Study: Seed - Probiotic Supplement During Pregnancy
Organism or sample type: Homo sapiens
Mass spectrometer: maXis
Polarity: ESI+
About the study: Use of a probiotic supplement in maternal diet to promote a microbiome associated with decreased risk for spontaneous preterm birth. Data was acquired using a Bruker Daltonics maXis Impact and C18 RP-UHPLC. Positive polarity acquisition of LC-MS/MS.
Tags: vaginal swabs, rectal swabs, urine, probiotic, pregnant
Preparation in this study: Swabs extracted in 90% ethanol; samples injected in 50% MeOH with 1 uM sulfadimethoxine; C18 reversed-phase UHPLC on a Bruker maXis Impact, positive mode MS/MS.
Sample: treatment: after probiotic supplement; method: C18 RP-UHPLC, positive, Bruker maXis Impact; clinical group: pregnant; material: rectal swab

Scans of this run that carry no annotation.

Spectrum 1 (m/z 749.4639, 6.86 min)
Mass,Intensity
89.060,13
121.066,8
133.087,20
177.113,12
247.208,12
291.235,8
683.418,10
746.455,11
746.953,11
749.463,1000

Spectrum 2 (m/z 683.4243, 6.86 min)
Mass,Intensity
89.060,13
121.065,8
133.087,21
165.092,6
177.114,10
247.209,13
291.236,10
680.412,12
680.916,9
683.422,1000

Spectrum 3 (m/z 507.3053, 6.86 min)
Mass,Intensity
131.051,98
133.087,46
177.115,48
233.075,50
247.207,44
277.104,47
341.147,50
463.260,50
505.301,412
507.306,1000

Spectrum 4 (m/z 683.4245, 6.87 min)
Mass,Intensity
89.061,10
121.066,5
133.087,17
177.114,9
247.209,11
291.238,7
680.413,12
680.918,11
681.419,5
683.424,1000

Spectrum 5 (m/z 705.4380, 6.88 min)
Mass,Intensity
89.060,10
133.087,19
177.114,11
247.209,7
291.239,7
365.143,33
639.397,7
702.428,11
702.929,10
705.437,1000

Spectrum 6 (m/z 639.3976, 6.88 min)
Mass,Intensity
89.061,11
121.066,8
133.087,19
177.115,7
247.209,10
291.237,8
596.342,7
636.387,18
636.887,13
639.396,1000

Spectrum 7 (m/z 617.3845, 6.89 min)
Mass,Intensity
89.060,14
121.066,14
133.087,27
177.114,10
247.210,12
540.019,16
574.329,7
614.373,19
614.877,14
617.382,1000

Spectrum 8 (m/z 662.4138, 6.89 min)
Mass,Intensity
89.060,28
121.066,24
133.088,38
177.115,21
247.210,32
659.404,18
662.413,1000

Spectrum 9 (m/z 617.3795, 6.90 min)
Mass,Intensity
89.060,10
121.065,11
133.087,15
177.114,8
247.208,10
540.013,19
614.370,20
614.871,14
615.375,8
617.378,1000

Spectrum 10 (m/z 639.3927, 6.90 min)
Mass,Intensity
89.060,10
121.065,6
133.087,18
177.114,8
247.208,9
291.235,7
451.238,5
636.384,18
636.884,14
639.392,1000

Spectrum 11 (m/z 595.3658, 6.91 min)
Mass,Intensity
89.060,10
121.065,12
133.087,19
177.114,10
247.209,11
407.210,6
592.357,21
592.857,16
593.362,9
595.365,1000

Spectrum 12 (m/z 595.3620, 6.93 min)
Mass,Intensity
89.059,16
121.065,12
133.087,15
177.112,11
247.208,9
451.233,6
592.354,18
592.856,15
593.354,7
595.361,1000

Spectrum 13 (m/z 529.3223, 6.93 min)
Mass,Intensity
89.059,13
121.064,25
133.086,19
165.091,9
247.206,9
451.236,8
526.312,28
526.816,28
527.315,13
529.321,1000

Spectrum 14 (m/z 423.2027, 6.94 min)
Mass,Intensity
163.033,41
227.204,131
233.069,42
319.187,45
353.204,91
367.141,255
368.142,84
385.185,54
421.276,86
423.201,1000

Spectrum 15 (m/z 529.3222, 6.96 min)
Mass,Intensity
89.060,27
121.065,17
133.087,22
247.210,15
526.314,30
526.648,12
526.812,25
526.980,9
527.316,20
529.322,1000

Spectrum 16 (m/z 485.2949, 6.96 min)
Mass,Intensity
121.064,37
133.087,14
147.082,12
233.071,18
247.209,19
271.151,13
287.150,16
482.285,28
482.788,39
485.294,1000

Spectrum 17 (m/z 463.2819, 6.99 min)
Mass,Intensity
379.164,449
380.170,116
385.183,118
397.177,476
398.176,139
415.186,505
433.198,866
434.202,212
451.208,545
463.284,1000

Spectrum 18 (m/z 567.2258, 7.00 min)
Mass,Intensity
233.080,41
347.113,286
348.113,47
445.189,150
446.193,44
563.865,67
564.370,53
564.870,16
565.334,15
567.225,1000

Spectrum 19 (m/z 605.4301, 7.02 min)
Mass,Intensity
133.086,8
177.113,7
221.141,5
573.348,11
573.846,6
602.355,15
602.869,10
603.371,11
605.430,1000

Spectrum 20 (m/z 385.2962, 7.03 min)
Mass,Intensity
111.042,9
385.296,1000

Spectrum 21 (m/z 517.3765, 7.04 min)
Mass,Intensity
133.086,7
385.183,7
395.138,7
431.154,6
436.165,6
449.166,9
454.179,5
515.326,7
517.377,1000

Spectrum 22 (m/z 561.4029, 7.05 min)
Mass,Intensity
89.059,12
133.087,20
177.116,7
385.182,15
451.226,7
558.339,8
558.846,10
559.343,11
559.387,8
561.404,1000

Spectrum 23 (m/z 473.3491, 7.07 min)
Mass,Intensity
89.058,6
133.085,8
277.094,6
395.136,10
411.141,6
415.188,5
431.155,8
449.167,6
471.294,8
473.349,1000

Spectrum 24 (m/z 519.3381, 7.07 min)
Mass,Intensity
517.376,882
519.337,1000

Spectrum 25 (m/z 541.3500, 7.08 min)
Mass,Intensity
89.059,23
133.087,22
385.181,13
397.176,11
415.190,11
538.341,15
538.841,11
539.313,15
539.359,13
541.351,1000

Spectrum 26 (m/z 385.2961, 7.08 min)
Mass,Intensity
362.231,10
385.296,1000

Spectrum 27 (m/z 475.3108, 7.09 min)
Mass,Intensity
472.303,51
473.350,862
475.311,1000

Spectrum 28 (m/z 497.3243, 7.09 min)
Mass,Intensity
89.060,22
133.085,22
379.164,11
397.176,18
415.188,21
433.197,14
494.313,36
494.818,28
495.314,15
497.324,1000

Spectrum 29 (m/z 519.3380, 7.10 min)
Mass,Intensity
89.059,15
133.086,10
449.164,12
516.329,20
516.830,17
517.376,249
519.338,1000

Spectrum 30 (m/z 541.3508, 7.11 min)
Mass,Intensity
89.059,10
102.067,5
133.088,10
177.111,5
397.175,5
538.339,16
538.846,15
539.346,7
541.351,1000

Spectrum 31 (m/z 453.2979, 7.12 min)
Mass,Intensity
89.061,21
133.086,16
277.099,13
385.175,11
428.276,12
428.778,10
450.292,61
450.790,50
451.288,20
453.298,1000

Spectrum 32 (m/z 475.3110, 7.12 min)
Mass,Intensity
89.060,21
133.086,26
472.302,35
472.806,25
473.351,263
473.804,14
475.311,1000

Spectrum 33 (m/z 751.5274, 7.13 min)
Mass,Intensity
749.513,10
751.527,1000

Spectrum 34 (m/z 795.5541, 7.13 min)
Mass,Intensity
795.554,1000

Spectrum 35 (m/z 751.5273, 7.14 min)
Mass,Intensity
749.512,6
751.527,1000

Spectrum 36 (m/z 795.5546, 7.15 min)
Mass,Intensity
795.554,1000

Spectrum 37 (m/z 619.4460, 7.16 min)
Mass,Intensity
331.956,6
393.975,11
415.974,7
455.990,9
475.999,10
477.995,20
540.012,56
558.024,17
617.430,17
619.446,1000

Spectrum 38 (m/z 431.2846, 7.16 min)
Mass,Intensity
89.059,81
124.079,22
133.085,33
147.117,31
233.071,25
277.104,22
428.274,114
428.774,83
429.323,296
431.284,1000

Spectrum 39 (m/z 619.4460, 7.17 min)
Mass,Intensity
393.973,9
415.978,5
455.992,6
475.998,7
477.994,15
540.013,36
558.024,13
617.430,9
619.446,1000

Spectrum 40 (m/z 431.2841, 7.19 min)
Mass,Intensity
89.058,58
133.087,71
233.072,55
428.272,92
428.775,139
429.323,940
431.283,1000

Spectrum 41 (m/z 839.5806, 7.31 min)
Mass,Intensity
839.393,6
839.580,1000

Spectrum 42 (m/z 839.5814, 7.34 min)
Mass,Intensity
501.263,8
839.579,1000

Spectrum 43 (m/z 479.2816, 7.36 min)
Mass,Intensity
137.000,465
173.001,73
191.011,162
200.995,109
219.006,1000
220.008,86
237.018,86
293.082,83
349.141,64
477.321,71

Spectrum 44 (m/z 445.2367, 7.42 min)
Mass,Intensity
179.068,267
259.036,254
287.104,69
315.099,310
333.110,171
343.167,85
389.173,375
390.177,77
443.338,1000
445.236,882

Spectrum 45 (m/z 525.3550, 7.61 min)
Mass,Intensity
89.061,19
505.354,16
507.423,21
522.339,26
525.354,1000

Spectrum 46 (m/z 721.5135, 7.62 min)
Mass,Intensity
337.101,34
338.107,19
355.286,19
407.186,33
718.474,15
719.411,15
719.446,17
719.496,24
721.513,1000

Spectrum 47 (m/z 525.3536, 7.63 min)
Mass,Intensity
89.058,43
133.086,117
177.114,48
525.354,1000

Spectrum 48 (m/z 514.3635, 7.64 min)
Mass,Intensity
313.213,429
371.242,328
389.258,311
399.293,398
443.322,313
511.254,316
511.335,1000
511.824,435
512.344,650
514.363,717

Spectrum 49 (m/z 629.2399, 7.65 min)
Mass,Intensity
261.066,27
261.111,397
262.117,55
409.128,209
410.131,67
507.204,86
508.212,25
626.334,26
626.419,28
629.239,1000

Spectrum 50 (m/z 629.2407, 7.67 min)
Mass,Intensity
233.078,21
261.111,319
262.120,31
409.129,278
410.133,61
507.204,152
508.206,55
549.312,21
626.348,42
629.241,1000

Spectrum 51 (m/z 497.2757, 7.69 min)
Mass,Intensity
494.344,123
495.307,108
495.351,209
497.276,1000

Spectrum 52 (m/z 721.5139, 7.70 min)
Mass,Intensity
156.933,13
337.110,11
407.185,17
607.046,11
718.515,14
719.441,21
719.503,16
721.513,1000

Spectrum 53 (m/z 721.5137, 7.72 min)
Mass,Intensity
184.074,18
719.425,14
721.514,1000

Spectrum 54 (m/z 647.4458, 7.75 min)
Mass,Intensity
337.106,105
531.271,20
645.413,56
647.451,1000

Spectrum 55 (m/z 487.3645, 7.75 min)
Mass,Intensity
263.048,537
264.047,129
319.111,851
320.114,264
375.174,1000
376.181,191
431.236,117
485.113,109
485.356,145
487.363,571

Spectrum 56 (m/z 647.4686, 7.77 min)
Mass,Intensity
337.109,65
531.266,18
644.392,16
645.455,45
647.474,1000

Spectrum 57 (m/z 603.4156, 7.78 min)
Mass,Intensity
601.406,1000

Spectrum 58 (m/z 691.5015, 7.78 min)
Mass,Intensity
142.084,44
154.087,29
337.111,23
510.418,33
633.443,21
688.461,25
689.412,29
689.484,77
691.501,1000

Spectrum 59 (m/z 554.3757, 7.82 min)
Mass,Intensity
510.282,14
551.361,15
554.375,1000

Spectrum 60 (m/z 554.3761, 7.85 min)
Mass,Intensity
80.948,10
495.346,10
517.333,27
551.290,10
551.341,9
551.646,9
554.374,1000

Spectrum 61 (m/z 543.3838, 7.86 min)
Mass,Intensity
117.090,642
313.198,584
447.292,613
487.326,578
541.362,589
541.420,613
543.379,1000

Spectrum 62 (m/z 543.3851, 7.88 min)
Mass,Intensity
117.092,528
175.132,574
233.178,350
313.198,346
331.214,327
389.259,1000
447.299,360
505.337,489
507.347,297
541.363,356

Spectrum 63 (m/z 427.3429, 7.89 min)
Mass,Intensity
133.101,38
135.117,43
157.099,57
167.100,38
411.366,61
427.341,1000

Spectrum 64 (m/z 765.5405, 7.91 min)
Mass,Intensity
99.042,10
763.505,25
765.540,1000

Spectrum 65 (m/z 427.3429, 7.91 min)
Mass,Intensity
81.069,37
425.353,62
427.343,1000

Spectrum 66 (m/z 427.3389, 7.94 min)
Mass,Intensity
95.086,55
135.119,47
157.098,41
173.132,39
273.214,46
381.311,165
382.324,41
427.337,1000

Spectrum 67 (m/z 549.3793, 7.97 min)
Mass,Intensity
381.202,19
546.405,35
547.355,61
547.413,49
549.379,1000

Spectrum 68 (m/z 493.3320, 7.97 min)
Mass,Intensity
363.172,51
439.190,35
441.217,71
449.301,94
450.303,47
491.325,61
493.332,1000

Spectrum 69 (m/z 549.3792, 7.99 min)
Mass,Intensity
479.354,34
545.413,35
546.411,448
547.360,107
547.415,156
549.380,1000

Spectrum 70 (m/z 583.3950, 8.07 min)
Mass,Intensity
581.294,15
583.396,1000

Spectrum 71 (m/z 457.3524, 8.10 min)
Mass,Intensity
455.347,44
457.353,1000

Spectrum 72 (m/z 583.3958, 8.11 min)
Mass,Intensity
217.120,8
558.025,8
581.302,10
581.372,12
583.396,1000

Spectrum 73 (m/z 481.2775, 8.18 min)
Mass,Intensity
425.217,104
426.212,26
479.337,34
481.279,1000

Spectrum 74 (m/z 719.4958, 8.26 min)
Mass,Intensity
337.103,44
716.469,313
716.966,243
717.469,147
717.521,140
717.965,54
719.495,1000

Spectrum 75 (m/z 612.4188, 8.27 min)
Mass,Intensity
609.342,387
610.346,224
612.416,1000

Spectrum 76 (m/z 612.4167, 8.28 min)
Mass,Intensity
117.090,16
175.112,15
283.266,38
609.346,165
609.454,14
609.843,15
610.342,118
610.415,18
612.416,1000

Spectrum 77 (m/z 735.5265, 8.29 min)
Mass,Intensity
644.012,30
732.527,51
733.461,43
735.525,1000

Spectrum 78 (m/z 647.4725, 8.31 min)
Mass,Intensity
128.952,6
281.137,6
337.107,32
613.420,7
644.482,7
645.456,6
647.474,1000

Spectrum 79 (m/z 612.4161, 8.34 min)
Mass,Intensity
140.071,10
209.061,10
315.093,12
389.167,10
609.342,129
609.414,12
609.840,9
610.346,64
610.417,10
612.415,1000

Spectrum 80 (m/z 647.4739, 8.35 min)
Mass,Intensity
310.160,69
311.165,45
313.169,48
329.175,70
337.105,174
342.143,67
347.190,47
359.213,40
645.422,45
647.474,1000

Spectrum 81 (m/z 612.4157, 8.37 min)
Mass,Intensity
129.019,7
179.066,10
203.016,10
337.107,10
433.345,8
609.345,82
609.851,11
610.350,55
610.477,7
612.416,1000

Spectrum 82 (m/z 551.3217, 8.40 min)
Mass,Intensity
393.183,16
449.255,87
450.266,31
451.268,40
477.251,115
478.253,34
495.262,37
519.306,30
549.309,30
551.320,1000

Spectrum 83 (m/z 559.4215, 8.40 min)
Mass,Intensity
128.953,24
519.301,59
520.312,37
557.363,25
559.420,1000

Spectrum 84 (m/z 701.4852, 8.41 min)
Mass,Intensity
699.476,5
701.485,1000

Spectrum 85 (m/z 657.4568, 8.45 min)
Mass,Intensity
655.437,33
657.457,1000

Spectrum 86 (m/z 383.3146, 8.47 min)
Mass,Intensity
286.135,101
381.328,82
383.314,1000

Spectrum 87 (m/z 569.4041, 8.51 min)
Mass,Intensity
566.622,46
567.376,61
567.421,61
567.864,81
569.403,1000

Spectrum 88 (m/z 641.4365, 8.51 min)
Mass,Intensity
325.204,11
337.105,10
638.422,15
639.318,12
639.400,18
639.466,12
641.437,1000

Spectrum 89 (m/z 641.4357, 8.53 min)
Mass,Intensity
305.157,11
449.251,9
639.367,6
639.440,8
641.436,1000

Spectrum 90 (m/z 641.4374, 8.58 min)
Mass,Intensity
305.156,9
641.437,1000

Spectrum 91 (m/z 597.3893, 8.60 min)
Mass,Intensity
156.102,44
261.130,36
574.391,53
595.387,64
597.391,1000

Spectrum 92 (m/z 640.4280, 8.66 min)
Mass,Intensity
283.260,21
305.161,25
311.294,15
638.446,19
640.430,1000

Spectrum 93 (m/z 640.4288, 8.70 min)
Mass,Intensity
80.947,13
325.205,18
637.430,12
640.428,1000

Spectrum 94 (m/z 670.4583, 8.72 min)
Mass,Intensity
365.139,14
563.383,11
640.432,12
667.380,14
667.510,29
668.450,12
668.517,16
670.457,1000

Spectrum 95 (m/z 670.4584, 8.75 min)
Mass,Intensity
610.346,5
667.537,8
668.437,7
670.459,1000

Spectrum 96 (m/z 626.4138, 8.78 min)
Mass,Intensity
476.996,40
479.001,52
541.015,107
623.035,1000
624.038,258
626.415,494

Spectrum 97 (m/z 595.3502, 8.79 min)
Mass,Intensity
337.104,16
465.211,40
483.224,18
537.278,13
539.287,120
540.290,43
593.402,12
595.349,1000

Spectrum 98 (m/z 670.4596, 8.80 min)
Mass,Intensity
407.207,33
408.210,5
617.309,8
667.451,5
670.460,1000

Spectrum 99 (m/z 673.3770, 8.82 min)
Mass,Intensity
670.460,1000
670.962,801
671.462,366
673.374,55

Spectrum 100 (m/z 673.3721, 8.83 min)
Mass,Intensity
407.206,50
669.955,66
670.459,1000
670.961,770
671.462,351
673.374,126
